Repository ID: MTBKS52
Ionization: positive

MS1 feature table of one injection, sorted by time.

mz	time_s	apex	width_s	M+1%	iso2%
141.959	779	4.5e1	5	-	-
113.022	779	4.2e1	5	-	-
165.979	779	2.3e1	4	-	-
125.962	779	1.1e1	4	-	-
385.303	779	7.9e1	4	-	-
140.999	779	4.9e1	6	-	-
100.512	780	6.6e1	41	-	-
142.993	780	1.8e1	6	-	-
100.016	780	1.8e1	4	-	-
108.026	780	1.5e1	2	-	-
141.963	781	6.1e1	3	-	-
110.022	781	5.8e1	6	-	-
101.075	781	3.6e1	13	-	-
137.964	781	9.1e0	3	-	-
109.024	781	7.1e0	8	-	-
430.328	782	1.5e1	3	-	-
595.427	783	1.4e1	6	-	-
110.515	783	9.9e0	6	-	-
196.021	784	1.5e1	5	-	-
100.008	785	1.6e1	4	-	-
243.904	785	2.4e1	9	-	-
139.991	786	4.1e1	6	-	-
114.018	787	1.3e1	6	-	-
619.491	787	9.1e0	5	-	-
101.010	787	9.0e0	3	-	-
195.992	788	3.3e1	6	-	-
149.991	788	1.6e1	5	-	-
223.996	788	1.0e2	6	-	-
195.999	788	4.1e1	6	-	-
282.920	788	1.4e1	5	-	-
304.917	789	6.1e0	6	-	-
130.970	789	1.0e1	6	-	-
149.980	790	1.0e1	6	-	-
113.019	790	3.8e1	4	-	-
125.969	790	1.6e1	4	-	-
144.985	791	1.8e1	4	-	-
101.510	791	1.4e1	7	-	-
178.992	791	9.3e0	5	-	-
124.952	791	8.1e0	4	-	-
100.016	792	2.5e1	4	-	-
130.976	792	1.3e1	5	-	-
141.965	793	6.3e1	8	-	-
183.966	793	1.4e1	3	-	-
711.451	794	1.1e1	3	-	-
119.019	794	1.2e1	7	-	-
102.509	795	5.3e0	6	-	-
110.523	796	1.1e1	4	-	-
142.998	797	2.2e1	7	-	-
109.531	797	4.1e0	5	-	-
100.012	798	1.7e1	7	-	-
115.983	798	7.3e0	5	-	-
463.302	799	1.4e1	5	-	-
660.639	799	6.1e0	4	-	-
101.072	799	4.4e1	8	-	-
125.968	800	1.6e1	4	-	-
102.038	800	1.3e1	5	-	-
101.005	800	9.0e0	5	-	-
113.020	801	4.4e1	7	-	-
144.988	801	1.6e1	4	-	-
110.531	801	6.1e0	3	-	-
186.984	801	9.7e1	8	-	-
492.451	801	5.1e0	7	-	-
141.965	802	7.8e1	7	-	-
488.373	802	9.8e0	5	-	-
158.970	802	5.4e1	3	-	-
165.980	802	2.0e1	4	-	-
282.918	802	1.8e1	5	-	-
137.958	802	1.0e1	3	-	-
221.993	802	8.7e0	4	-	-
158.019	802	6.2e0	6	-	-
112.963	802	5.7e0	3	-	-
111.524	803	8.9e1	35	-	-
110.023	803	7.4e1	49	-	-
156.991	803	1.1e1	3	-	-
590.584	804	1.3e1	4	-	-
185.986	804	1.9e1	7	-	-
143.965	805	7.5e1	26	-	-
636.666	805	9.1e0	4	-	-
114.015	806	1.2e1	6	-	-
337.304	806	4.1e0	4	-	-
102.041	806	8.1e0	7	-	-
154.974	807	6.0e1	6	-	-
487.372	807	4.4e1	6	-	-
113.017	807	3.9e1	5	-	-
125.977	807	1.9e1	6	-	-
108.030	807	1.6e1	4	-	-
139.992	808	4.9e1	3	-	-
187.976	808	1.2e1	3	-	-
113.972	809	1.8e1	6	-	-
102.104	809	1.0e1	6	-	-
140.960	809	2.3e1	3	-	-
125.972	809	1.4e1	7	-	-
126.974	810	6.8e0	5	-	-
112.517	811	4.3e1	5	-	-
115.970	811	1.8e1	11	-	-
125.986	811	1.3e1	5	-	-
155.973	811	9.1e0	3	-	-
111.526	812	8.3e1	24	-	-
128.950	812	8.5e0	5	-	-
102.096	813	9.1e0	2	-	-
223.997	814	1.2e2	4	-	-
145.972	814	1.6e1	4	-	-
436.385	814	1.1e1	6	-	-
399.331	815	2.4e1	4	-	-
225.995	815	1.2e1	3	-	-
112.522	815	4.5e1	8	-	-
608.603	816	1.2e1	9	-	-
385.283	818	1.2e1	5	-	-
141.967	818	7.2e1	13	-	-
114.018	818	1.7e1	6	-	-
534.504	818	1.1e1	4	-	-
580.649	818	8.1e0	7	-	-
137.974	819	1.4e1	4	-	-
474.383	819	7.1e0	4	-	-
160.983	820	7.1e0	4	-	-
139.991	820	5.4e1	7	-	-
186.984	821	9.4e1	6	-	-
143.964	821	8.0e1	13	-	-
158.972	821	3.9e1	4	-	-
117.964	821	6.0e0	4	-	-
336.328	821	2.6e1	7	-	-
142.988	821	1.6e1	3	-	-
137.967	821	8.1e0	4	-	-
468.447	822	1.3e1	6	-	-
139.997	822	5.1e1	4	-	-
113.021	822	4.7e1	14	-	-
141.993	824	2.8e1	2	-	-
142.997	824	2.2e1	4	-	-
452.428	824	1.6e1	5	-	-
108.026	824	1.1e1	3	-	-
141.961	825	5.0e1	9	-	-
607.611	825	8.1e0	3	-	-
112.519	826	5.3e1	4	-	-
115.969	826	1.5e1	9	-	-
102.038	826	1.1e1	4	-	-
341.301	826	1.0e1	4	-	-
100.511	828	6.1e1	6	-	-
183.958	828	1.6e1	5	-	-
274.894	828	1.0e1	4	-	-
154.971	828	4.4e1	6	-	-
141.003	829	5.2e1	6	-	-
531.429	829	2.0e1	5	-	-
286.942	829	1.2e1	5	-	-
186.987	830	1.1e2	3	-	-
526.531	830	1.6e1	4	-	-
498.519	830	1.3e1	4	-	-
284.913	830	3.1e1	5	-	-
426.412	830	1.1e1	5	-	-
224.995	833	2.2e1	4	-	-
101.078	833	3.9e1	9	-	-
616.648	833	1.1e1	5	-	-
574.541	834	1.5e1	3	-	-
100.512	834	6.9e1	18	-	-
100.014	834	1.8e1	3	-	-
282.907	834	1.4e1	5	-	-
480.444	835	1.7e1	5	-	-
622.628	835	1.4e1	5	-	-
488.421	835	1.4e1	4	-	-
541.544	835	1.0e1	5	-	-
593.591	835	8.1e0	3	-	-
676.691	836	1.6e1	5	-	-
113.968	836	1.2e1	5	-	-
101.012	836	1.3e1	11	-	-
141.957	837	2.7e1	4	-	-
172.973	837	8.1e0	5	-	-
144.998	838	2.2e1	4	-	-
464.446	838	1.8e1	4	-	-
111.524	840	9.5e1	28	-	-
142.997	840	2.3e1	6	-	-
440.408	840	1.4e1	3	-	-
188.976	841	9.1e0	4	-	-
141.001	841	5.8e1	5	-	-
101.076	842	4.3e1	7	-	-
186.983	842	8.4e1	7	-	-
139.992	842	5.6e1	5	-	-
484.487	842	1.3e1	4	-	-
660.632	842	9.1e0	6	-	-
154.972	843	5.1e1	10	-	-
187.990	843	1.4e1	8	-	-
153.963	843	1.3e1	4	-	-
101.018	843	9.3e0	9	-	-
496.499	844	2.1e1	3	-	-
141.965	845	5.8e1	5	-	-
567.547	845	1.1e1	5	-	-
139.022	845	9.1e0	4	-	-
618.570	846	1.6e1	5	-	-
707.513	846	1.3e1	4	-	-
143.015	847	1.1e1	3	-	-
137.967	847	1.3e1	2	-	-
114.022	848	1.4e1	3	-	-
550.532	848	2.9e1	5	-	-
444.329	848	1.1e1	4	-	-
795.548	849	1.0e1	4	-	-
178.977	849	8.2e0	4	-	-
139.993	850	5.6e1	3	-	-
536.535	850	2.9e1	6	-	-
158.965	850	2.5e1	3	-	-
195.994	850	1.9e1	3	-	-
464.430	850	1.9e1	2	-	-
115.970	850	1.3e1	6	-	-
530.474	850	1.6e1	5	-	-
188.988	850	1.2e1	4	-	-
582.585	851	1.8e1	3	-	-
495.461	851	9.1e0	4	-	-
112.523	852	5.1e1	8	-	-
660.640	852	1.3e1	5	-	-
100.018	853	1.9e1	6	-	-
595.617	853	9.8e0	3	-	-
520.495	853	2.1e1	5	-	-
616.635	853	1.3e1	5	-	-
584.557	853	1.3e1	6	-	-
179.009	854	8.1e0	5	-	-
580.582	855	2.5e1	4	-	-
187.982	855	1.1e1	6	-	-
399.311	855	4.5e1	3	-	-
282.918	855	1.1e1	5	-	-
143.964	856	7.2e1	7	-	-
575.414	856	1.8e1	5	-	-
550.480	856	2.2e1	4	-	-
478.454	857	3.0e1	5	-	-
622.617	857	2.7e1	8	-	-
608.609	857	2.4e1	4	-	-
452.434	857	2.2e1	4	-	-
516.470	857	1.8e1	5	-	-
456.433	857	1.7e1	5	-	-
504.461	858	2.5e1	3	-	-
399.295	859	3.1e1	4	-	-
112.520	859	4.3e1	5	-	-
548.543	859	3.0e1	6	-	-
595.614	859	1.5e1	5	-	-
465.382	859	1.3e1	4	-	-
712.460	860	2.4e1	3	-	-
113.021	860	5.1e1	7	-	-
101.080	860	5.1e1	5	-	-
158.968	860	3.0e1	5	-	-
114.019	860	1.5e1	6	-	-
523.533	860	1.3e1	5	-	-
101.074	861	5.0e1	14	-	-
301.153	861	8.6e0	5	-	-
464.436	863	2.0e1	5	-	-
183.973	863	1.9e1	4	-	-
100.019	864	1.5e1	4	-	-
565.528	864	1.3e1	4	-	-
112.523	864	4.7e1	5	-	-
581.574	864	2.0e1	4	-	-
556.489	865	1.4e1	5	-	-
564.559	865	3.2e1	4	-	-
620.610	865	2.4e1	8	-	-
101.071	866	4.6e1	3	-	-
492.462	866	3.5e1	5	-	-
628.592	866	1.9e1	7	-	-
506.475	867	4.6e1	4	-	-
550.541	868	4.5e1	7	-	-
636.633	868	2.9e1	4	-	-
586.578	868	1.2e1	5	-	-
110.019	869	3.6e1	3	-	-
535.549	869	1.5e1	5	-	-
100.022	869	1.4e1	4	-	-
510.486	869	3.2e1	3	-	-
110.021	870	4.5e1	8	-	-
608.617	870	4.1e1	6	-	-
686.646	870	1.6e1	5	-	-
100.512	871	6.9e1	37	-	-
588.549	871	2.5e1	6	-	-
367.178	871	1.4e1	5	-	-
638.634	871	2.1e1	5	-	-
584.522	872	1.3e1	5	-	-
558.491	872	1.9e1	6	-	-
274.909	872	1.4e1	5	-	-
575.383	872	9.0e0	5	-	-
648.672	873	2.7e1	4	-	-
143.962	873	7.7e1	6	-	-
566.573	873	6.0e1	7	-	-
141.000	873	4.9e1	3	-	-
590.552	873	3.3e1	5	-	-
490.439	873	2.4e1	4	-	-
498.492	873	2.3e1	3	-	-
469.488	874	1.4e1	5	-	-
257.277	875	1.1e1	4	-	-
138.982	875	1.1e1	4	-	-
143.966	875	7.7e1	15	-	-
647.635	875	1.2e1	4	-	-
608.632	876	3.4e1	3	-	-
558.557	876	2.0e1	7	-	-
112.522	877	4.8e1	11	-	-
491.422	877	1.3e1	4	-	-
112.516	877	4.6e1	5	-	-
186.987	878	9.3e1	11	-	-
139.994	878	5.1e1	7	-	-
616.633	878	1.9e1	4	-	-
391.295	878	1.5e1	7	-	-
154.975	879	2.1e1	4	-	-
660.320	880	3.1e1	4	-	-
562.546	880	4.5e1	6	-	-
582.589	881	3.9e1	3	-	-
113.016	881	3.5e1	6	-	-
158.970	881	2.4e1	3	-	-
494.481	881	8.0e1	5	-	-
110.023	881	3.6e1	5	-	-
100.017	881	1.9e1	5	-	-
519.467	882	1.9e1	3	-	-
486.504	882	1.6e1	5	-	-
608.623	883	4.6e1	3	-	-
670.640	883	2.0e1	6	-	-
456.487	883	1.9e1	6	-	-
284.912	884	4.6e1	8	-	-
731.441	884	1.0e2	5	-	-
606.600	884	5.3e1	8	-	-
636.643	884	3.7e1	7	-	-
811.394	884	1.5e1	4	-	-
566.570	885	5.9e1	5	-	-
548.521	885	5.0e1	5	-	-
635.625	885	2.7e1	4	-	-
355.283	885	1.8e1	5	-	-
568.590	885	4.8e1	6	-	-
495.481	885	3.7e1	4	-	-
544.475	885	3.5e1	5	-	-
529.386	885	2.8e1	2	-	-
733.430	885	1.7e1	4	-	-
112.522	886	4.6e1	4	-	-
604.590	886	5.3e1	3	-	-
154.970	886	2.2e1	3	-	-
522.511	887	7.2e1	3	-	-
244.908	887	1.0e1	3	-	-
552.560	887	6.8e1	3	-	-
502.419	887	1.9e1	5	-	-
636.633	888	3.5e1	4	-	-
553.612	888	1.5e1	3	-	-
143.967	888	8.6e1	6	-	-
186.982	888	8.3e1	5	-	-
594.605	888	7.2e1	6	-	-
509.524	888	2.6e1	4	-	-
619.585	888	2.6e1	5	-	-
612.638	888	1.9e1	3	-	-
144.987	889	2.7e1	10	-	-
620.629	889	5.0e1	4	-	-
638.652	889	3.1e1	4	-	-
483.491	889	2.5e1	4	-	-
546.504	890	6.1e1	5	-	-
492.465	890	5.1e1	5	-	-
661.688	890	1.7e1	5	-	-
141.984	890	5.2e1	4	-	-
141.001	891	6.4e1	4	-	-
684.660	891	1.9e1	5	-	-
140.996	891	5.5e1	13	-	-
557.499	891	1.7e1	4	-	-
616.603	892	4.5e1	5	-	-
677.705	892	2.3e1	4	-	-
574.542	893	6.7e1	7	-	-
494.484	894	8.2e1	4	-	-
566.569	894	7.7e1	5	-	-
593.583	894	4.4e1	3	-	-
567.554	894	3.4e1	6	-	-
114.016	894	2.4e1	12	-	-
478.458	894	4.4e1	9	-	-
559.524	894	2.7e1	5	-	-
579.554	895	4.8e1	5	-	-
483.482	895	2.7e1	2	-	-
665.680	895	1.6e1	5	-	-
614.574	895	3.6e1	8	-	-
635.630	895	3.1e1	5	-	-
678.712	896	3.8e1	7	-	-
497.485	896	2.7e1	3	-	-
145.961	897	4.5e1	17	-	-
537.517	897	4.0e1	4	-	-
591.554	897	2.7e1	5	-	-
548.534	897	8.2e1	10	-	-
482.475	897	8.0e1	10	-	-
518.482	897	7.0e1	8	-	-
143.965	898	1.0e2	6	-	-
520.499	898	8.4e1	6	-	-
523.507	899	6.0e1	4	-	-
558.507	899	5.4e1	5	-	-
454.439	899	3.9e1	4	-	-
619.433	899	1.5e1	4	-	-
550.534	899	9.5e1	3	-	-
526.541	899	6.6e1	6	-	-
243.888	899	5.3e1	5	-	-
675.655	900	2.2e1	4	-	-
530.489	900	3.9e1	4	-	-
224.986	900	2.9e1	6	-	-
101.009	900	2.7e1	4	-	-
583.582	901	3.6e1	5	-	-
111.284	901	1.0e1	4	-	-
580.590	901	8.9e1	8	-	-
498.503	901	5.7e1	3	-	-
100.012	901	3.9e1	7	-	-
110.019	902	7.7e1	7	-	-
579.564	902	3.8e1	3	-	-
611.647	902	2.6e1	4	-	-
596.619	902	6.5e1	3	-	-
663.692	902	3.4e1	3	-	-
478.447	902	3.2e1	5	-	-
146.988	902	3.1e1	6	-	-
510.516	903	1.1e2	4	-	-
634.623	903	8.3e1	4	-	-
704.691	903	2.2e1	4	-	-
110.022	903	8.1e1	3	-	-
574.548	904	7.3e1	5	-	-
521.531	904	3.2e1	3	-	-
